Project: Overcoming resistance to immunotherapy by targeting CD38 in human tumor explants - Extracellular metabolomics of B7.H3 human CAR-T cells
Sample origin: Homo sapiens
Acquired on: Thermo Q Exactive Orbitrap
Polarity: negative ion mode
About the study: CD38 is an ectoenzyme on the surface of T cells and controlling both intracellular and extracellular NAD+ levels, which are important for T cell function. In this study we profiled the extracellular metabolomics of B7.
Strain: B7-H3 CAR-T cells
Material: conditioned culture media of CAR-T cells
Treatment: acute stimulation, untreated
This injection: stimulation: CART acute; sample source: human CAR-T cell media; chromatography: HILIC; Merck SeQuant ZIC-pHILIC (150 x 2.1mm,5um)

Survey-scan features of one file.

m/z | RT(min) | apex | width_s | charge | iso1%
129.019 | 8.00 | 2.6e6 | 10 | - | -
471.078 | 8.00 | 2.0e6 | 20 | 1 | 24
282.033 | 8.00 | 1.8e6 | 22 | - | -
337.094 | 8.00 | 1.5e6 | 14 | - | -
76.970 | 8.00 | 1.4e6 | 77 | - | -
445.082 | 8.00 | 1.2e6 | 20 | 1 | 19
349.058 | 8.00 | 1.1e6 | 25 | - | -
317.051 | 8.00 | 1.0e6 | 21 | - | -
547.167 | 8.00 | 1.0e6 | 13 | 1 | 25
176.071 | 8.00 | 6.6e5 | 99 | - | -
95.014 | 8.00 | 6.4e5 | 13 | - | -
217.029 | 8.00 | 5.7e5 | 11 | - | -
553.160 | 8.00 | 5.5e5 | 13 | - | -
422.111 | 8.00 | 5.5e5 | 13 | - | -
320.078 | 8.00 | 5.0e5 | 9 | - | -
100.040 | 8.00 | 4.7e5 | 69 | - | -
377.072 | 8.00 | 4.6e5 | 17 | - | -
389.167 | 8.00 | 4.5e5 | 13 | - | -
566.134 | 8.00 | 4.4e5 | 14 | - | -
284.039 | 8.00 | 4.3e5 | 17 | - | -
206.030 | 8.00 | 4.2e5 | 47 | - | -
371.083 | 8.00 | 4.2e5 | 21 | - | -
91.778 | 8.00 | 4.1e5 | 14 | - | -
285.025 | 8.00 | 4.0e5 | 24 | - | -
359.119 | 8.00 | 3.6e5 | 10 | - | -
393.102 | 8.00 | 3.3e5 | 20 | - | -
743.205 | 8.00 | 3.0e5 | 9 | - | -
480.101 | 8.00 | 3.0e5 | 23 | - | -
72.993 | 8.00 | 2.9e5 | 32 | - | -
477.203 | 8.00 | 2.7e5 | 17 | - | -
167.970 | 8.00 | 2.6e5 | 25 | - | -
453.105 | 8.00 | 2.5e5 | 18 | - | -
132.030 | 8.00 | 2.5e5 | 11 | - | -
394.079 | 8.02 | 2.2e6 | 17 | 1 | 16
348.073 | 8.02 | 2.0e6 | 22 | 1 | 22
277.073 | 8.02 | 1.7e6 | 17 | 1 | 13
125.024 | 8.02 | 1.7e6 | 23 | - | -
492.103 | 8.02 | 1.5e6 | 18 | - | -
85.029 | 8.02 | 1.5e6 | 20 | - | -
149.045 | 8.02 | 1.4e6 | 15 | - | -
494.103 | 8.02 | 1.3e6 | 20 | - | -
162.040 | 8.02 | 1.1e6 | 23 | - | -
205.052 | 8.02 | 1.1e6 | 24 | - | -
148.043 | 8.02 | 8.5e5 | 12 | - | -
278.981 | 8.02 | 7.9e5 | 16 | - | -
463.092 | 8.02 | 7.3e5 | 17 | - | -
580.130 | 8.02 | 7.0e5 | 15 | 1 | 24
111.008 | 8.02 | 5.7e5 | 6 | - | -
131.046 | 8.02 | 3.9e5 | 11 | - | -
209.030 | 8.02 | 3.5e5 | 30 | - | -
375.091 | 8.02 | 3.5e5 | 17 | - | -
353.156 | 8.02 | 3.3e5 | 13 | - | -
392.080 | 8.02 | 3.3e5 | 16 | - | -
121.050 | 8.02 | 3.2e5 | 23 | - | -
757.204 | 8.02 | 2.6e5 | 8 | - | -
412.055 | 8.02 | 2.6e5 | 12 | - | -
360.045 | 8.02 | 2.5e5 | 12 | - | -
131.035 | 8.03 | 1.8e6 | 17 | - | -
153.016 | 8.03 | 1.0e6 | 16 | - | -
511.110 | 8.03 | 7.9e5 | 18 | - | -
347.078 | 8.03 | 7.3e5 | 21 | - | -
172.997 | 8.03 | 7.2e5 | 16 | - | -
481.100 | 8.03 | 6.9e5 | 22 | - | -
127.008 | 8.03 | 4.6e5 | 13 | - | -
336.098 | 8.03 | 3.8e5 | 14 | - | -
289.960 | 8.03 | 3.6e5 | 26 | - | -
170.986 | 8.03 | 3.4e5 | 5 | - | -
171.000 | 8.03 | 2.7e5 | 12 | - | -
334.094 | 8.03 | 2.5e5 | 23 | - | -
378.072 | 8.05 | 1.8e6 | 24 | - | -
397.079 | 8.05 | 1.4e6 | 22 | - | -
83.014 | 8.05 | 7.1e5 | 15 | - | -
269.087 | 8.05 | 5.6e5 | 15 | - | -
73.029 | 8.05 | 5.3e5 | 23 | - | -
126.998 | 8.05 | 5.2e5 | 15 | - | -
170.985 | 8.05 | 4.8e5 | 12 | - | -
88.988 | 8.05 | 3.2e5 | 39 | - | -
200.104 | 8.05 | 2.8e5 | 24 | - | -
352.105 | 8.07 | 2.2e6 | 12 | 1 | 14
377.088 | 8.07 | 2.1e6 | 23 | - | -
262.056 | 8.07 | 1.4e6 | 24 | - | -
511.128 | 8.07 | 7.1e5 | 12 | - | -
351.056 | 8.07 | 6.4e5 | 12 | - | -
411.094 | 8.07 | 6.0e5 | 22 | - | -
164.056 | 8.07 | 5.3e5 | 12 | - | -
174.096 | 8.07 | 3.6e5 | 8 | - | -
829.112 | 8.07 | 3.6e5 | 18 | - | -
659.129 | 8.07 | 3.3e5 | 16 | - | -
283.068 | 8.07 | 3.1e5 | 26 | - | -
348.062 | 8.07 | 3.1e5 | 21 | - | -
148.991 | 8.07 | 3.0e5 | 18 | - | -
793.158 | 8.07 | 2.9e5 | 14 | - | -
409.078 | 8.07 | 2.9e5 | 24 | - | -
365.053 | 8.07 | 2.8e5 | 22 | - | -
482.131 | 8.07 | 2.7e5 | 20 | - | -
359.042 | 8.09 | 1.7e6 | 12 | - | -
272.088 | 8.09 | 1.2e6 | 29 | - | -
364.069 | 8.09 | 1.2e6 | 20 | - | -
450.104 | 8.09 | 1.1e6 | 17 | - | -
616.086 | 8.09 | 8.5e5 | 32 | 1 | 28
470.082 | 8.09 | 8.4e5 | 21 | - | -
277.085 | 8.09 | 6.8e5 | 12 | - | -
351.109 | 8.09 | 5.8e5 | 14 | - | -
115.040 | 8.09 | 4.6e5 | 61 | - | -
305.000 | 8.09 | 3.7e5 | 28 | - | -
115.020 | 8.09 | 3.7e5 | 12 | - | -
495.104 | 8.09 | 3.6e5 | 18 | - | -
132.018 | 8.09 | 2.9e5 | 29 | - | -
367.069 | 8.11 | 2.0e6 | 22 | 1 | 15
243.050 | 8.11 | 1.3e6 | 30 | 1 | 11
255.061 | 8.11 | 1.0e6 | 9 | - | -
510.129 | 8.11 | 6.2e5 | 12 | - | -
366.073 | 8.11 | 6.2e5 | 20 | - | -
406.079 | 8.11 | 6.0e5 | 24 | 1 | 43
162.048 | 8.11 | 5.4e5 | 21 | - | -
349.093 | 8.11 | 4.8e5 | 21 | - | -
358.045 | 8.11 | 4.5e5 | 13 | - | -
447.094 | 8.11 | 3.9e5 | 23 | - | -
419.034 | 8.11 | 3.8e5 | 31 | - | -
434.110 | 8.11 | 3.7e5 | 21 | - | -
146.082 | 8.11 | 3.6e5 | 14 | - | -
499.140 | 8.11 | 3.3e5 | 14 | - | -
391.068 | 8.11 | 3.2e5 | 22 | - | -
273.024 | 8.11 | 3.2e5 | 20 | - | -
91.022 | 8.11 | 3.0e5 | 61 | - | -
392.100 | 8.11 | 2.7e5 | 7 | - | -
451.089 | 8.11 | 2.7e5 | 23 | - | -
202.043 | 8.11 | 2.7e5 | 22 | - | -
102.056 | 8.13 | 1.9e6 | 15 | - | -
153.067 | 8.13 | 1.4e6 | 10 | - | -
548.058 | 8.13 | 4.7e5 | 23 | - | -
295.079 | 8.13 | 4.2e5 | 10 | - | -
121.040 | 8.13 | 3.3e5 | 17 | - | -
361.058 | 8.15 | 2.7e6 | 14 | - | -
123.056 | 8.15 | 9.3e5 | 14 | - | -
218.030 | 8.15 | 8.9e5 | 40 | - | -
213.051 | 8.15 | 7.5e5 | 28 | - | -
360.062 | 8.15 | 6.6e5 | 12 | - | -
97.029 | 8.15 | 5.4e5 | 22 | - | -
362.007 | 8.15 | 4.2e5 | 10 | - | -
395.063 | 8.15 | 3.9e5 | 21 | - | -
288.052 | 8.15 | 3.8e5 | 26 | - | -
321.063 | 8.15 | 3.5e5 | 14 | - | -
99.045 | 8.15 | 3.5e5 | 21 | - | -
304.042 | 8.17 | 1.4e6 | 12 | - | -
539.122 | 8.17 | 5.9e5 | 8 | - | -
227.067 | 8.17 | 3.7e5 | 15 | - | -
538.125 | 8.17 | 2.6e5 | 7 | - | -
447.061 | 8.19 | 3.4e5 | 9 | - | -
151.984 | 8.19 | 3.0e5 | 14 | - | -
331.047 | 8.21 | 2.6e6 | 25 | - | -
478.137 | 8.21 | 8.4e5 | 9 | 1 | 19
172.001 | 8.21 | 8.1e5 | 20 | - | -
116.983 | 8.21 | 6.6e5 | 32 | - | -
190.072 | 8.21 | 6.4e5 | 10 | - | -
330.051 | 8.21 | 6.4e5 | 22 | - | -
343.088 | 8.21 | 5.1e5 | 12 | - | -
336.074 | 8.21 | 4.5e5 | 10 | - | -
232.924 | 8.21 | 4.5e5 | 18 | - | -
204.998 | 8.21 | 3.8e5 | 16 | - | -
204.014 | 8.21 | 3.7e5 | 17 | - | -
163.112 | 8.21 | 3.6e5 | 74 | - | -
399.088 | 8.21 | 3.4e5 | 18 | - | -
455.047 | 8.21 | 3.3e5 | 9 | - | -
409.024 | 8.23 | 1.8e6 | 14 | 1 | 14
189.004 | 8.23 | 7.4e5 | 31 | - | -
326.091 | 8.23 | 6.0e5 | 9 | - | -
290.033 | 8.23 | 5.7e5 | 17 | - | -
408.028 | 8.23 | 5.3e5 | 12 | - | -
417.010 | 8.23 | 4.3e5 | 9 | - | -
487.001 | 8.23 | 4.0e5 | 8 | - | -
533.023 | 8.23 | 3.4e5 | 6 | - | -
372.970 | 8.23 | 3.4e5 | 12 | - | -
132.030 | 8.23 | 3.2e5 | 12 | - | -
371.986 | 8.23 | 3.2e5 | 13 | - | -
375.056 | 8.23 | 3.1e5 | 30 | - | -
416.014 | 8.23 | 2.9e5 | 8 | - | -
145.061 | 8.23 | 2.8e5 | 14 | - | -
390.048 | 8.23 | 2.6e5 | 10 | - | -
247.093 | 8.25 | 1.1e6 | 9 | - | -
380.063 | 8.25 | 3.0e5 | 6 | - | -
368.124 | 8.26 | 8.1e5 | 9 | - | -
370.061 | 8.26 | 7.3e5 | 14 | - | -
362.986 | 8.26 | 6.1e5 | 10 | - | -
344.975 | 8.26 | 5.5e5 | 8 | - | -
319.067 | 8.26 | 5.1e5 | 22 | - | -
313.020 | 8.26 | 5.0e5 | 15 | - | -
165.019 | 8.26 | 4.7e5 | 25 | - | -
319.078 | 8.26 | 3.8e5 | 37 | - | -
433.078 | 8.26 | 3.3e5 | 13 | - | -
482.115 | 8.26 | 3.2e5 | 10 | - | -
332.051 | 8.26 | 3.1e5 | 25 | - | -
345.026 | 8.28 | 9.2e5 | 16 | - | -
348.080 | 8.28 | 7.7e5 | 8 | - | -
200.067 | 8.28 | 6.7e5 | 12 | - | -
462.105 | 8.28 | 6.3e5 | 8 | - | -
503.112 | 8.28 | 3.2e5 | 9 | - | -
344.030 | 8.28 | 3.0e5 | 12 | - | -
173.081 | 8.28 | 2.9e5 | 10 | - | -
200.056 | 8.30 | 2.5e6 | 13 | 1 | 8
